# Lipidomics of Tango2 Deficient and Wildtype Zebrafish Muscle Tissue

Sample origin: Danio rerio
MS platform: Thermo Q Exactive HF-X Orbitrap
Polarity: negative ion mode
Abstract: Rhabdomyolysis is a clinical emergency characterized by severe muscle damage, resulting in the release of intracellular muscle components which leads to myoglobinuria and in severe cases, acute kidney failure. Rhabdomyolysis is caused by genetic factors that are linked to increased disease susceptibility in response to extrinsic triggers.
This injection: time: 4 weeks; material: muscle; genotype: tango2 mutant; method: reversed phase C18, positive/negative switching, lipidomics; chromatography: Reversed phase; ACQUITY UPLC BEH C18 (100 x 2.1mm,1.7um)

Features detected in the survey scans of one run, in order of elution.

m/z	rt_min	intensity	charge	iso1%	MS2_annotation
862.619	10.82	1.1e6	1	41
830.595	10.84	4.1e7	1	50	C44H84NO8P [M+HCOO]-
770.573	10.84	2.1e7	1	47
820.565	10.84	2.2e6	-	-
863.571	10.84	1.6e6	1	57
847.585	10.84	1.5e6	1	51
1123.753	10.84	7.8e5	1	84
792.556	10.86	5.1e6	-	-	PE 40:5, C45H80NO8P [M-H]-
1552.136	10.86	1.5e6	-	-
766.542	10.89	5.6e7	1	48
834.532	10.89	9.1e6	1	56	C46H78NO10P [M-H]-
690.510	10.89	1.4e6	1	43
824.500	10.89	8.9e5	1	48
716.526	10.91	1.9e7	1	48	PE 34:1, C39H76NO8P [M-H]-
732.557	10.91	3.7e6	-	-
864.616	10.91	3.1e6	1	59
953.476	10.91	1.0e6	1	58
784.515	10.91	8.3e5	1	49
906.627	10.93	1.7e6	1	59
667.517	10.95	9.9e5	1	46
880.610	10.97	1.8e7	1	52
820.591	10.97	7.7e6	1	51
1034.689	10.97	5.5e6	1	68
581.528	10.97	5.3e6	1	38
974.669	10.97	1.3e6	1	85
535.522	10.97	9.9e5	1	53
870.580	10.97	8.7e5	1	33
571.499	10.97	8.1e5	-	-
897.600	10.97	7.4e5	-	-
769.562	11.00	1.1e6	-	-
774.547	11.02	5.9e7	1	50
805.563	11.02	2.9e6	-	-
842.534	11.02	2.2e6	1	63
826.560	11.02	1.6e6	1	43
686.515	11.02	1.3e6	1	46	C38H74NO7P [M-H]-
961.481	11.02	1.1e6	1	74
832.508	11.02	1.0e6	1	44
689.648	11.02	8.2e5	1	49
742.542	11.04	2.4e7	1	43
792.581	11.04	7.0e6	1	49
